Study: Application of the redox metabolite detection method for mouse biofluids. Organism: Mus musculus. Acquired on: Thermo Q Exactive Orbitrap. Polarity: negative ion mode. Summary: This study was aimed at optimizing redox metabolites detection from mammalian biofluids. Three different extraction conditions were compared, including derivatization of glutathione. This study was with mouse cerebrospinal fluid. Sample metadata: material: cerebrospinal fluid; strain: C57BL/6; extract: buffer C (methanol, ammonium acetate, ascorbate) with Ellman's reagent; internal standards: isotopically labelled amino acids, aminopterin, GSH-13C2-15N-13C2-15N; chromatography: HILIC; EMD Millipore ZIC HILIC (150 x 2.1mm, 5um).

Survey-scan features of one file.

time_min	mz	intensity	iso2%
0.08	394.965	8.0e5	8
0.08	257.981	1.5e5	-
0.08	306.985	7.9e4	-
0.08	494.890	6.8e4	-
0.18	115.076	3.4e5	-
0.28	394.965	3.6e5	8
0.28	257.981	6.6e4	-
0.51	115.076	3.3e5	-
0.63	76.970	2.6e5	-
0.66	91.022	9.3e5	-
0.66	115.076	3.5e5	-
0.66	96.977	9.2e4	-
0.68	394.966	2.1e5	8
0.83	394.965	4.0e5	-
0.83	115.076	3.5e5	-
0.83	257.982	6.4e4	-
0.86	121.030	3.1e5	-
0.93	91.022	9.0e5	-
0.96	394.965	8.6e4	-
1.16	147.030	1.1e5	-
1.19	115.076	3.6e5	-
1.21	394.966	7.6e4	-
1.31	394.966	8.9e4	-
1.39	115.076	3.4e5	-
1.51	96.977	9.0e4	-
1.59	115.076	3.7e5	-
1.66	115.076	3.7e5	-
1.71	394.965	7.8e5	-
1.71	257.982	9.4e4	-
1.74	100.986	2.3e5	-
1.81	410.001	6.0e4	-
1.81	438.991	9.1e4	-
1.86	353.201	7.5e4	-
1.86	91.022	9.8e5	-
1.86	297.153	6.0e5	8
1.86	689.155	3.9e5	15
1.86	506.979	2.8e5	12
1.86	309.174	2.0e5	-
1.86	312.172	1.7e5	-
1.86	798.253	6.5e4	-
1.88	485.993	1.7e5	-
1.88	289.024	7.3e4	-
1.89	121.029	3.3e5	-
1.89	416.948	3.2e5	-
1.89	394.007	1.9e5	-
1.89	248.581	1.8e5	-
1.89	305.019	1.7e5	-
1.89	868.987	1.6e5	-
1.89	675.139	1.5e5	12
1.89	259.984	1.5e5	-
1.89	721.160	1.4e5	-
1.89	151.981	1.4e5	-
1.89	168.966	1.3e5	-
1.89	94.114	1.2e5	-
1.89	350.016	1.1e5	-
1.89	864.963	1.1e5	-
1.89	94.753	9.8e4	-
1.89	94.113	9.5e4	-
1.89	154.996	9.5e4	-
1.89	420.034	8.9e4	-
1.89	105.751	8.4e4	-
1.89	293.143	8.0e4	-
1.89	363.978	7.4e4	-
1.89	337.013	7.2e4	-
1.89	394.024	7.1e4	-
1.89	749.193	6.8e4	-
1.91	260.992	3.7e5	9
1.91	391.025	3.4e5	-
1.91	135.971	1.1e6	-
1.91	454.968	1.0e6	-
1.91	180.012	3.6e5	-
1.91	265.029	2.9e5	-
1.91	185.969	1.5e5	-
1.91	854.971	1.4e5	-
1.91	815.031	1.3e5	-
1.91	92.557	1.1e5	-
1.91	735.175	1.1e5	-
1.91	123.999	1.0e5	-
1.91	277.181	1.0e5	-
1.91	382.998	9.4e4	-
1.91	92.555	8.6e4	-
1.91	349.963	7.8e4	-
1.91	151.994	6.3e4	-
1.91	134.047	6.0e4	-
1.91	388.060	6.0e4	-
1.93	349.009	4.3e5	-
1.93	224.002	1.8e5	-
1.94	152.989	1.0e6	-
1.94	818.972	1.0e6	22
1.94	169.992	1.0e6	-
1.94	275.008	9.2e5	12
1.94	335.009	6.7e5	-
1.94	332.006	6.4e5	-
1.94	248.080	6.2e5	-
1.94	274.001	4.8e5	-
1.94	440.953	4.6e5	16
1.94	317.990	3.8e5	-
1.94	334.994	3.4e5	-
1.94	275.979	3.3e5	-
1.94	276.988	2.7e5	-
